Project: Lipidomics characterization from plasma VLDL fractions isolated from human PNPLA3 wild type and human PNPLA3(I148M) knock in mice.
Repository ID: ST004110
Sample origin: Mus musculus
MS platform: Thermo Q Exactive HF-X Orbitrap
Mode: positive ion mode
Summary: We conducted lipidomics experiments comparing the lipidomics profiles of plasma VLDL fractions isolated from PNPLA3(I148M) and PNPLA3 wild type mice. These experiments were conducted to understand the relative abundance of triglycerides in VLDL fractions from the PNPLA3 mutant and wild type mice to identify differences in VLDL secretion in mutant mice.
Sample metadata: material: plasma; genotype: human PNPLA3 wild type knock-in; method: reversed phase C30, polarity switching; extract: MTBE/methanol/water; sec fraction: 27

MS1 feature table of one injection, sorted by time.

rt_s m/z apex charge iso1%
438 290.2838 2.8e5 - -
438 716.6308 1.8e5 - -
439 718.6471 8.2e5 1 52
439 353.3027 2.4e5 - -
441 679.6358 2.9e5 1 54
442 702.2144 5.6e5 1 70
451 436.3578 5.4e5 1 34
451 552.4838 2.1e5 - -
452 683.6094 3.8e5 1 56
455 266.1728 1.9e5 - -
457 270.2428 2.2e5 - -
458 508.4577 7.0e5 1 32
458 312.3260 6.8e5 1 20
459 470.4208 2.8e5 1 40
460 492.4031 2.1e5 - -
471 538.4236 3.2e5 - -
477 419.3155 1.7e5 - -
482 566.4994 4.3e5 1 29
483 339.3452 4.4e5 - -
490 288.9219 2.1e5 - -
493 312.3260 2.3e5 - -
500 729.6511 5.5e5 1 55
500 423.3451 2.3e5 - -
500 441.2978 2.4e5 - -
501 223.0700 7.2e5 - -
501 751.6334 4.5e5 1 54
501 285.1308 4.0e5 - -
501 746.6636 3.4e5 - -
501 225.0655 2.9e5 - -
501 213.1096 2.5e5 - -
501 759.6738 2.4e5 - -
501 786.6860 1.8e5 - -
502 277.0694 2.2e5 - -
502 726.6116 2.1e5 - -
502 709.6823 1.7e5 1 56
503 624.5417 2.1e5 - -
515 360.3236 4.8e5 1 25
515 776.2332 4.8e5 1 78
517 790.5558 2.7e5 1 49
519 606.4499 3.8e5 1 40
520 781.5771 3.6e5 1 40
527 498.2888 9.8e5 1 30
527 738.5343 3.9e5 1 57
527 462.2674 3.3e5 1 36
527 540.3360 3.0e5 1 35
527 673.5293 2.0e5 - -
531 580.4343 9.4e5 1 37
573 242.0348 3.3e5 - -
573 226.0122 3.2e5 - -
573 425.3661 1.8e5 - -
574 626.2165 1.9e5 1 52
577 466.5351 5.5e5 1 38
577 786.6326 2.0e5 - -
577 447.3452 1.7e5 - -
588 261.0658 5.1e5 - -
588 850.2521 3.3e5 1 84
588 242.0348 3.2e5 - -
588 256.0869 1.9e5 - -
590 854.5553 2.5e5 1 58
592 594.4500 2.4e5 1 39
596 717.5556 2.6e5 1 32
598 205.1296 4.5e5 - -
598 828.5548 3.0e5 1 54
604 830.5559 1.9e5 - -
605 786.6326 2.2e5 1 43
606 395.3500 4.3e5 1 21
609 674.6203 3.7e5 1 52
612 878.5703 2.7e5 1 67
613 255.1063 4.1e5 - -
615 681.5827 2.1e5 - -
617 675.5443 9.1e5 1 40
617 639.5828 2.0e5 - -
618 637.6249 6.5e5 1 44
619 754.5392 4.8e5 - -
623 778.5391 1.1e6 1 53
623 659.6045 6.0e5 1 38
623 830.5554 4.3e5 1 39
623 772.5496 4.1e5 1 48
625 209.1008 5.1e5 - -
627 801.5990 1.1e6 1 47
629 680.5789 7.4e5 - -
630 807.5598 5.6e5 1 24
630 783.5950 4.6e5 1 56
630 480.2784 2.2e5 - -
630 498.2888 2.0e5 - -
631 309.2035 1.7e5 - -
632 705.5550 3.2e5 1 47
632 723.5421 1.9e5 - -
634 531.4083 3.0e5 1 36
634 553.3906 2.4e5 - -
634 775.5756 2.0e5 - -
634 776.5770 2.0e5 - -
635 332.3312 2.6e5 - -
645 683.6095 6.8e5 - -
648 684.6127 3.3e5 - -
649 874.5578 2.8e5 - -
650 235.1301 2.1e5 - -
650 273.1670 5.8e5 - -
650 762.5077 2.0e5 - -
654 536.1660 2.7e5 1 48
655 852.5521 2.6e5 1 45
656 705.5910 4.1e5 1 50
657 493.4732 6.5e5 - -
657 802.5375 2.3e5 1 50
660 774.5652 7.3e5 1 47
660 727.5760 3.9e5 1 37
662 294.1550 1.8e5 - -
663 900.5607 3.6e5 1 62
664 924.2711 2.6e5 1 76
665 226.9516 2.1e5 - -
666 213.1598 2.9e5 - -
668 214.1300 2.3e5 - -
669 251.1864 4.1e5 - -
669 362.1510 3.2e5 - -
669 325.1983 1.9e5 - -
669 446.3716 1.7e5 - -
670 721.5864 7.8e5 1 48
670 778.5368 7.5e5 1 49
670 209.1398 4.3e5 - -
670 415.3033 1.8e5 - -
672 283.2245 1.9e5 - -
672 211.1806 1.7e5 - -
673 213.1347 6.2e5 - -
673 234.0973 6.1e5 - -
673 393.3394 3.4e5 - -
674 738.5078 2.8e5 - -
674 788.5239 2.4e5 1 41
675 239.1867 7.1e5 - -
675 225.1348 6.7e5 - -
675 371.2770 4.1e5 - -
675 494.4766 2.6e5 - -
675 306.2719 2.3e5 - -
675 283.0803 2.2e5 - -
675 203.1391 2.2e5 - -
675 226.1913 2.0e5 - -
675 265.2387 1.7e5 - -
676 211.1177 7.1e5 - -
676 208.1194 5.4e5 - -
676 215.1504 4.3e5 - -
676 246.1014 3.2e5 - -
676 313.1982 1.7e5 - -
677 739.5724 3.5e5 1 48
677 201.6379 3.1e5 - -
677 268.1098 2.5e5 - -
677 223.0700 2.4e5 - -
677 205.1449 2.4e5 - -
677 224.1759 2.2e5 - -
677 310.2352 2.1e5 - -
677 297.1220 1.8e5 - -
677 232.1546 1.7e5 - -
677 309.2279 1.7e5 - -
678 828.5526 8.0e5 1 54
678 201.6439 2.2e5 - -
679 231.1452 2.5e5 - -
679 806.6587 2.3e5 - -
679 457.2775 1.8e5 - -
680 237.1710 4.3e5 - -
680 734.5789 3.0e5 1 56
680 325.1618 1.9e5 - -
680 323.2190 1.8e5 - -
680 223.1554 5.7e5 - -
680 856.5859 4.8e5 1 62
680 241.1660 2.9e5 - -
680 241.2023 2.8e5 - -
680 243.1564 2.1e5 - -
680 810.5817 2.0e5 - -
680 834.5998 1.8e5 - -
681 328.2541 2.8e5 - -
681 315.1775 2.4e5 - -
681 227.1868 2.0e5 - -
681 240.1453 1.9e5 - -
681 235.1551 1.8e5 - -
682 339.1391 2.3e5 - -
684 818.5701 1.1e6 1 54
684 275.1235 2.3e5 - -
685 947.5984 2.3e5 - -
685 279.1065 1.7e5 - -
686 859.5342 9.6e5 1 52
686 719.5710 9.1e5 1 46
686 881.5162 5.4e5 1 49
686 540.5359 1.9e5 - -
687 725.6879 2.8e5 - -
687 517.2566 1.9e5 - -
687 259.1401 1.9e5 - -
688 345.1885 1.7e5 - -
688 293.2335 2.9e5 - -
688 251.1502 2.7e5 - -
688 210.1796 1.7e5 - -
689 802.5366 3.9e5 1 40
689 254.1247 2.2e5 - -
689 255.0855 2.2e5 - -
689 277.1407 2.0e5 - -
689 281.1221 1.7e5 - -
690 376.3187 2.6e5 - -
690 251.1116 2.5e5 - -
690 223.1188 2.5e5 - -
690 751.6333 1.9e5 - -
691 705.6393 3.6e5 - -
691 253.1274 3.0e5 - -
691 786.6847 2.6e5 1 53
691 229.1547 2.0e5 - -
691 231.0937 2.0e5 - -
691 237.0961 2.0e5 - -
692 745.6573 8.6e5 1 52
692 885.5505 5.7e5 1 58
692 392.3135 2.2e5 - -
692 265.1658 1.7e5 - -
693 331.1125 2.1e5 - -
694 725.6083 1.0e6 1 22
694 625.5195 9.4e5 1 43
694 907.5321 3.7e5 1 50
694 285.1670 2.4e5 - -
694 726.6915 1.8e5 - -
695 521.5047 5.8e5 - -
695 760.6671 4.3e5 - -
695 759.6725 3.1e5 - -
695 221.1760 2.0e5 - -
696 343.1727 1.1e6 - -
696 305.2686 1.0e6 - -
696 803.6064 3.8e5 1 58
696 764.5238 2.5e5 1 52
696 411.3512 2.4e5 - -
696 277.1285 2.3e5 - -
696 857.5164 2.0e5 - -
696 217.1047 9.9e5 - -
696 575.5037 7.7e5 1 47
696 303.1176 5.3e5 - -
696 835.5349 4.2e5 1 58
696 227.1503 4.1e5 - -
696 367.3249 3.3e5 - -
696 505.5096 2.3e5 - -
696 341.1933 1.9e5 - -
696 351.3298 1.8e5 - -
696 443.1832 1.7e5 - -
697 454.3743 4.9e5 - -
697 299.1100 4.6e5 - -
697 207.1242 2.7e5 - -
697 399.3085 2.7e5 - -
697 339.1775 2.0e5 - -
697 237.1341 2.0e5 - -
698 304.2494 2.2e5 - -
699 263.1250 2.3e5 - -
702 346.3469 2.4e5 - -
703 601.5197 2.6e5 1 62
704 349.2948 7.4e5 1 20
704 878.5761 6.8e5 1 53
704 861.5500 1.9e5 - -
704 212.1587 1.9e5 - -
705 202.1300 8.4e5 - -
705 207.1604 2.3e5 - -
705 253.2023 2.2e5 - -
705 276.1068 1.9e5 - -
706 209.1762 1.1e6 - -
706 281.1972 3.3e5 - -
706 253.1408 2.4e5 - -
706 341.2663 2.1e5 - -
707 253.1659 7.2e5 - -
707 219.1450 2.0e5 - -
709 215.0792 2.2e5 - -
710 215.1255 6.8e5 - -
710 255.1816 2.1e5 - -
710 229.1660 1.9e5 - -
711 355.2817 4.5e5 - -
711 267.2180 2.0e5 - -
711 740.5233 2.7e5 - -
711 858.5929 1.7e5 - -
712 902.5764 3.3e5 - -
714 778.5362 4.7e5 1 42
714 740.5603 2.2e5 - -
714 766.5366 1.9e5 - -
715 816.5912 4.1e5 1 49
715 243.1453 2.3e5 - -
716 226.1744 4.2e5 - -
716 267.1815 2.4e5 - -
716 223.1918 2.3e5 - -
716 344.1762 2.0e5 - -
717 211.1918 4.8e5 - -
717 221.1398 3.3e5 - -
717 236.1870 2.8e5 - -
717 477.4784 2.4e5 - -
717 261.1310 2.1e5 - -
717 805.6218 1.8e5 - -
718 847.6041 6.2e5 1 49
718 730.6816 5.7e5 - -
718 272.1551 1.9e5 - -
718 295.1878 1.8e5 - -
718 787.7096 1.8e5 - -
718 570.5474 5.0e5 1 43
718 227.1755 2.5e5 - -
719 731.6873 4.4e5 - -
719 279.2179 3.3e5 - -
719 257.1607 1.7e5 - -
720 744.6722 7.1e5 - -
720 798.7209 4.3e5 - -
720 814.7147 3.2e5 1 78
720 758.6780 2.6e5 - -
720 811.5942 1.8e5 - -
721 743.6779 1.1e6 - -
721 770.6904 9.0e5 1 43
721 859.7615 7.6e5 1 78
721 769.6926 7.1e5 - -
721 755.6780 4.2e5 1 45
721 508.5824 3.9e5 - -
721 709.6917 3.6e5 1 49
721 684.6127 3.6e5 - -
721 281.1356 3.3e5 - -
721 215.1140 3.2e5 - -
721 218.1329 2.6e5 - -
721 453.3255 1.8e5 - -
722 753.7200 6.6e5 1 48
722 790.6874 6.0e5 - -
722 745.6573 5.8e5 1 66
723 445.3676 5.2e5 - -
724 806.7590 8.9e5 - -
724 878.5756 6.5e5 - -
725 807.0048 1.0e6 - -
725 896.5411 6.7e5 - -
725 301.4908 4.2e5 - -
725 766.0648 3.5e5 - -
726 224.9453 4.8e5 - -
727 224.9495 9.2e5 - -
728 825.5431 1.0e6 2 118
728 668.6179 8.8e5 - -
728 806.3806 8.0e5 3 116
728 851.6109 6.5e5 - -
729 423.2635 9.8e5 - -
729 806.4053 8.6e5 - -
731 859.7609 8.3e5 - -
731 704.6564 6.5e5 - -
731 685.6596 5.5e5 - -
731 600.4682 5.3e5 - -
732 856.5736 1.0e6 - -
732 850.6058 9.9e5 - -
732 540.4471 5.2e5 - -
732 702.5370 4.4e5 - -
732 831.0698 7.9e5 2 134
732 777.5834 5.6e5 - -
732 439.3825 4.4e5 - -
733 281.1354 3.9e5 - -
734 410.3477 8.9e5 - -
734 790.6871 8.2e5 - -
734 282.2790 4.4e5 - -
734 964.5266 4.2e5 - -
734 746.5614 3.6e5 - -
734 246.1276 2.9e5 - -
735 208.1478 1.0e6 - -
735 776.5799 9.9e5 - -
735 667.6621 9.3e5 - -
735 683.6099 8.1e5 - -
735 208.3925 7.4e5 - -
735 208.3984 7.2e5 - -
735 493.4730 5.6e5 - -
735 284.2946 4.9e5 - -
735 315.1774 3.5e5 - -
735 225.0653 3.3e5 - -
735 615.4876 3.1e5 - -
736 253.1657 8.8e5 - -
736 283.0801 7.3e5 - -
736 422.3417 6.5e5 - -
736 743.6765 6.1e5 - -
736 209.1013 6.1e5 - -
736 860.7635 5.6e5 - -
736 234.0972 5.5e5 - -
736 352.3208 5.4e5 - -
736 226.1743 4.4e5 - -
736 279.2543 4.2e5 - -
736 446.3710 4.1e5 - -
736 857.5779 4.0e5 - -
736 236.1869 3.6e5 - -
736 384.3471 2.9e5 - -
737 202.1298 8.9e5 - -
737 251.1115 8.5e5 - -
737 279.1063 5.8e5 - -
737 208.1192 5.2e5 - -
737 250.1777 5.1e5 - -
737 211.1327 4.8e5 - -
737 474.3902 4.2e5 - -
737 261.0657 3.8e5 - -
737 215.1139 3.6e5 - -
737 256.1754 3.0e5 - -
737 281.1970 3.0e5 - -
737 614.5218 2.4e5 - -
738 521.5045 1.0e6 - -
738 343.1726 8.8e5 - -
738 327.2503 7.7e5 - -
738 353.1544 7.4e5 - -
738 549.5357 6.6e5 - -
738 225.1345 6.4e5 - -
738 229.1296 6.2e5 - -
738 873.5493 6.1e5 - -
738 213.1345 6.1e5 - -
738 409.3125 4.5e5 - -
738 746.6977 4.2e5 - -
738 392.3134 4.0e5 - -
738 332.1490 3.9e5 - -
738 251.1859 3.6e5 - -
738 333.2996 3.0e5 - -
738 261.1096 1.0e6 - -
738 445.3676 9.4e5 - -
738 265.0907 7.2e5 - -
